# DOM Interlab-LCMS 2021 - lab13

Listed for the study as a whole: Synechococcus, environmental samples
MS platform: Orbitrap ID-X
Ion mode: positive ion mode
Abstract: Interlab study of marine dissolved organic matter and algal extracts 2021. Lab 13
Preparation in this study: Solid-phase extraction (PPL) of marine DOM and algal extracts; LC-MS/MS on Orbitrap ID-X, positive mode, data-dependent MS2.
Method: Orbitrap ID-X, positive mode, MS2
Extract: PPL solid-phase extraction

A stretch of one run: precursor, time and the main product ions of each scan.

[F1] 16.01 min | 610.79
MAJOR:
239.33; 355.42; 566.13
MODERATE:
91.15; 114.19; 167.22; 173.54; 282.56; 285.29; 299.36; 299.60; 310.62; 356.42; 373.45; 415.45; 419.41; 610.79
MINOR:
190.26; 240.33; 281.57; 300.36; 309.63; 327.66; 374.45; 538.07

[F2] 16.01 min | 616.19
MAJOR:
616.19
MODERATE:
89.15; 133.22
MINOR:
90.15; 92.33; 103.45; 117.21; 118.40; 122.16; 131.07; 146.84; 146.85; 146.85; 173.54; 177.29; 177.38; 178.98; 179.14; 227.18; 281.53; 323.24; 371.45; 415.67; 416.67; 569.50; 589.70; 616.10; 616.25

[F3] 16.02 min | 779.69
MAJOR:
173.54; 713.20
MODERATE:
173.54; 193.26; 338.48; 407.33
MINOR:
92.75; 92.95; 97.48; 99.77; 107.72; 111.23; 116.22; 116.75; 116.82; 117.08; 121.82; 141.73; 155.06; 182.14; 249.74; 271.78; 286.33; 312.46

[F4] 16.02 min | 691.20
MAJOR:
482.94; 483.94; 500.96
MODERATE:
216.41; 266.55; 284.58; 464.91; 501.97
MINOR:
285.58

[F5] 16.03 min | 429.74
MAJOR:
429.74
MODERATE:
173.54; 311.60
MINOR:
67.73; 95.81; 99.81; 118.37; 120.23; 173.54; 203.21; 309.58; 310.59; 342.10; 429.72; 429.80

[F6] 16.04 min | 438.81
MAJOR:
89.15; 133.22; 358.51
MODERATE:
146.86; 177.29; 239.39; 240.39; 283.46; 357.50; 359.50; 399.57; 423.75
MINOR:
71.16; 87.13; 90.15; 91.07; 93.86; 93.88; 122.90; 130.12; 134.22; 146.84; 146.85; 195.32; 209.04; 241.39; 380.67; 407.04

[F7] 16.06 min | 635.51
MAJOR:
159.12; 227.18
MODERATE:
91.07; 173.54; 173.55; 363.29; 431.34
MINOR:
79.19; 80.14; 88.72; 89.02; 89.26; 182.03; 182.08; 218.77; 228.18; 230.95; 295.23; 303.97; 367.13; 511.42; 615.67

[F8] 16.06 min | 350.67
MAJOR:
89.15; 151.25; 173.54
MODERATE:
133.22; 152.25; 210.39
MINOR:
69.46; 71.16; 83.97; 85.19; 91.29; 100.21; 101.16; 108.86; 134.53; 178.20; 183.36; 210.58; 241.05; 333.63; 350.69

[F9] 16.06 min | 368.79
MAJOR:
368.79
MODERATE:
324.65
MINOR:
83.99; 87.24; 89.15; 101.16; 108.00; 146.82; 146.83; 146.84; 146.85; 146.86; 146.87; 155.11; 163.73; 173.54; 200.56; 202.35; 207.61; 211.32; 275.50; 323.18

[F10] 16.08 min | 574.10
MAJOR:
574.10
MODERATE:
173.54; 283.54
MINOR:
81.03; 85.82; 89.15; 96.49; 109.03; 133.22; 152.18; 217.14; 241.00; 323.90; 461.64; 466.22; 574.07

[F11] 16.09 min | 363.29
MAJOR:
91.07; 159.12
MODERATE:
89.15; 195.32; 227.18
MINOR:
133.22; 173.54; 173.55

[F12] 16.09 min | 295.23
MAJOR:
91.07; 159.12
MODERATE:
173.54
MINOR:
65.04; 295.44

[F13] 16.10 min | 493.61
MAJOR:
357.50
MODERATE:
358.51; 413.73; 425.56
MINOR:
173.54; 426.56; 493.84

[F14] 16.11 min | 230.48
MAJOR:
58.12; 173.54
MODERATE:
59.13; 62.12; 213.45
MINOR:
57.00; 59.40; 76.22; 79.09; 100.96; 104.01; 106.15; 168.21; 174.68; 193.11; 214.42; 221.31

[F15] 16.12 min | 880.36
MAJOR:
173.54; 583.83; 584.84; 880.36
MODERATE:
136.77; 136.89; 139.71; 146.84; 154.50; 157.36; 159.09; 161.51; 173.53; 173.56; 173.68; 190.01; 197.97; 198.08; 226.21; 261.05; 329.35; 404.76; 497.41; 600.15; 665.63; 682.25
MINOR:
115.53; 122.18

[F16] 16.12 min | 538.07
MAJOR:
281.57; 282.56; 299.60; 538.07
MODERATE:
283.56; 300.61

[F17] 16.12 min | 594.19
MAJOR:
173.54; 310.62; 311.62; 328.67
MODERATE:
309.63; 310.64; 327.66
MINOR:
130.12; 312.63

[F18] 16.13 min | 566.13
MAJOR:
282.56; 310.62; 566.13
MODERATE:
281.57; 283.56; 299.60; 309.63; 311.62; 327.66
MINOR:
300.61; 328.67

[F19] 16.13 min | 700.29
MAJOR:
105.10
MODERATE:
83.17; 85.19; 97.20; 111.23; 429.73; 430.73; 700.29
MINOR:
146.17; 173.54; 357.64

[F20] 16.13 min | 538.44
MAJOR:
281.57; 282.56; 283.56; 299.60
MODERATE:
282.58; 300.61; 538.07

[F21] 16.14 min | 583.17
MAJOR:
281.57; 282.56; 299.60; 538.07; 539.07
MODERATE:
283.56; 300.61

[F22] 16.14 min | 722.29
MAJOR:
397.67; 722.30
MODERATE:
398.68
MINOR:
173.54; 173.55; 347.64

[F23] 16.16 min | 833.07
MAJOR:
239.33; 299.36; 300.36; 355.42; 356.42; 357.42
MODERATE:
114.19; 167.22; 173.54; 173.55; 190.26; 225.27; 240.33; 285.29; 286.29; 301.36; 313.58; 322.40; 357.50; 358.50; 359.38; 360.39; 361.38; 373.45; 375.45; 415.45; 419.41; 431.52

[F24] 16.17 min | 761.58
MAJOR:
217.14; 227.18; 353.25; 625.88
MODERATE:
146.84; 146.84; 159.12; 173.54; 421.30; 431.34; 436.91; 489.35
MINOR:
89.15; 91.07; 98.34; 133.22; 135.85; 138.07; 138.10; 139.33; 143.96; 146.86; 146.89; 180.08; 184.05; 185.72; 187.59; 206.32

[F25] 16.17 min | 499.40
MAJOR:
91.07; 159.12; 227.18
MINOR:
173.54; 173.55; 228.18; 363.29

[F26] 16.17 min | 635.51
MAJOR:
159.12; 227.18
MODERATE:
91.07; 173.54; 363.29; 431.34
MINOR:
173.55; 228.18; 295.23

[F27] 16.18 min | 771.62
MAJOR:
227.18
MODERATE:
91.07; 159.12; 363.29; 431.34
MINOR:
146.85; 173.54; 228.18

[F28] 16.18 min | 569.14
MAJOR:
281.57; 282.56; 299.60; 538.07; 539.07
MODERATE:
173.54; 283.56; 300.61
MINOR:
227.18; 229.18; 569.14

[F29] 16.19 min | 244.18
MAJOR:
108.07; 173.54
MODERATE:
91.07; 173.55; 226.44; 244.45; 244.47; 244.51
MINOR:
56.72; 57.09; 57.88; 77.38; 77.62; 82.59; 98.57; 101.13; 105.14; 106.10; 111.12; 118.67; 208.91

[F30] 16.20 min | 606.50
MAJOR:
130.12; 227.18; 266.23
MODERATE:
91.07; 159.12; 173.54; 198.17; 402.34
MINOR:
89.15; 91.48; 133.22; 174.60; 180.72; 217.14; 239.39; 248.83; 279.59; 363.28

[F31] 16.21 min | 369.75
MAJOR:
324.65; 369.66; 369.75; 369.79
MODERATE:
325.65
MINOR:
108.07; 173.55; 369.63

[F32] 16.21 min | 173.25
MAJOR:
173.25; 173.54
MODERATE:
91.07; 100.21; 128.27; 173.53; 173.55
MINOR:
53.82; 56.28; 75.51; 83.32; 99.01; 105.43; 112.21; 119.01; 130.57

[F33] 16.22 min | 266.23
MAJOR:
63.04; 130.12; 225.42
MODERATE:
91.07; 173.54; 210.39; 266.51
MINOR:
100.21

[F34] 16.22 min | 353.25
MAJOR:
81.03; 91.07
MODERATE:
159.12; 173.54; 217.14; 227.18
MINOR:
72.55; 74.97; 85.49; 87.25; 87.96; 91.93; 93.74; 96.65; 104.36; 129.95; 130.28; 138.07; 154.90; 211.65; 234.69; 247.83; 273.50; 312.64; 353.51; 353.54

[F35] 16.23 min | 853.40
MAJOR:
313.58; 592.08; 593.09
MODERATE:
173.54; 173.55; 183.32; 251.49; 279.51; 314.59; 353.62; 354.62
MINOR:
95.18; 109.21; 121.22; 172.51; 233.46; 262.15; 280.51; 359.50; 530.86; 530.91; 598.51; 694.89; 754.74

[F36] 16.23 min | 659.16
MAJOR:
89.15; 133.22; 173.54; 459.74; 659.16
MODERATE:
87.13; 173.55; 177.29; 283.54; 319.54; 460.74; 614.09
MINOR:
99.79; 100.46; 122.65; 153.81; 221.36; 510.61; 592.09; 642.12

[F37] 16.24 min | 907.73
MAJOR:
159.12; 227.18
MODERATE:
125.22; 141.74; 146.84; 146.85; 158.78; 171.57; 173.54; 186.28; 214.92; 236.78; 341.86; 363.29; 431.34; 499.40; 532.88; 626.96; 713.82
MINOR:
93.76; 96.88; 118.07; 127.22; 128.87; 146.86; 152.23

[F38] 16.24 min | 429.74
MAJOR:
429.74
MODERATE:
311.60
MINOR:
66.76; 71.27; 72.85; 89.69; 130.57; 173.54; 173.55; 177.51; 180.11; 185.07; 187.61; 220.98; 227.18; 229.39; 252.90; 253.13; 307.75; 310.59; 359.17; 370.86; 429.71; 429.98

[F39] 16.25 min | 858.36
MAJOR:
632.12; 633.12
MODERATE:
173.54; 319.54; 320.54; 393.65; 858.36
MINOR:
146.84; 146.84; 146.85; 146.86; 162.45; 163.26; 185.68; 211.91; 227.18; 251.57; 254.40; 297.04; 367.72; 420.73; 597.98; 598.03; 649.48; 834.48; 845.24

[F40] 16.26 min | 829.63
MAJOR:
173.54; 217.14; 227.18
MODERATE:
120.37; 159.12; 183.54; 199.68; 204.77; 214.19; 260.27; 353.25; 369.01; 421.30; 625.88
MINOR:
90.03; 93.12; 94.14; 105.39; 135.31; 142.54; 144.69; 267.19

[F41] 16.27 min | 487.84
MAJOR:
487.84
MODERATE:
173.55; 327.58
MINOR:
89.15; 100.58; 124.15; 127.24; 140.75; 181.87; 183.28; 230.76; 244.09; 387.92; 407.71; 447.79; 454.88; 464.55

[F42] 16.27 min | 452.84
MAJOR:
89.15; 133.22; 239.39; 240.39
MODERATE:
101.16; 134.22; 173.54; 283.46; 371.53; 372.54
MINOR:
77.15; 90.15; 101.88; 130.95; 146.85; 146.85; 177.29; 226.60; 241.39; 246.60; 249.90; 326.89; 413.68; 437.78

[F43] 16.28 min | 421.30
MAJOR:
81.03; 91.07; 159.12; 217.14; 227.18
MINOR:
89.15; 173.54; 239.39

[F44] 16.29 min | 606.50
MAJOR:
130.12; 227.18; 266.23
MODERATE:
89.15; 91.07; 159.12; 173.54; 198.17; 239.39; 334.28; 402.34
MINOR:
75.21; 75.28; 86.60; 114.08; 114.95; 133.22; 201.73; 217.14; 267.23; 407.79; 470.39; 540.23

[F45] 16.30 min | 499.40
MAJOR:
91.07; 159.12; 227.18
MINOR:
228.18; 363.29

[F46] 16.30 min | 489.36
MAJOR:
81.03; 91.07; 159.12; 217.14; 227.18
MODERATE:
89.15; 173.55; 353.25
MINOR:
173.54; 218.14; 228.18; 328.58

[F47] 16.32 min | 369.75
MAJOR:
324.65; 369.75; 369.79
MODERATE:
173.54; 325.65; 369.66
MINOR:
369.63

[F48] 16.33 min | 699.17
MAJOR:
105.10; 699.17
MODERATE:
85.19; 97.20; 111.23; 173.54; 357.64; 429.73; 522.97
MINOR:
83.17; 107.12; 125.26; 146.17; 173.55; 375.67

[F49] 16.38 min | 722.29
MAJOR:
397.67; 722.30
MODERATE:
173.54; 398.68
MINOR:
347.64; 722.18; 722.21

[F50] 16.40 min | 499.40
MAJOR:
91.07; 159.12; 227.18
MINOR:
228.18; 295.23; 363.29

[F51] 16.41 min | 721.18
MAJOR:
397.67; 721.18
MODERATE:
173.55
MINOR:
173.54; 347.64
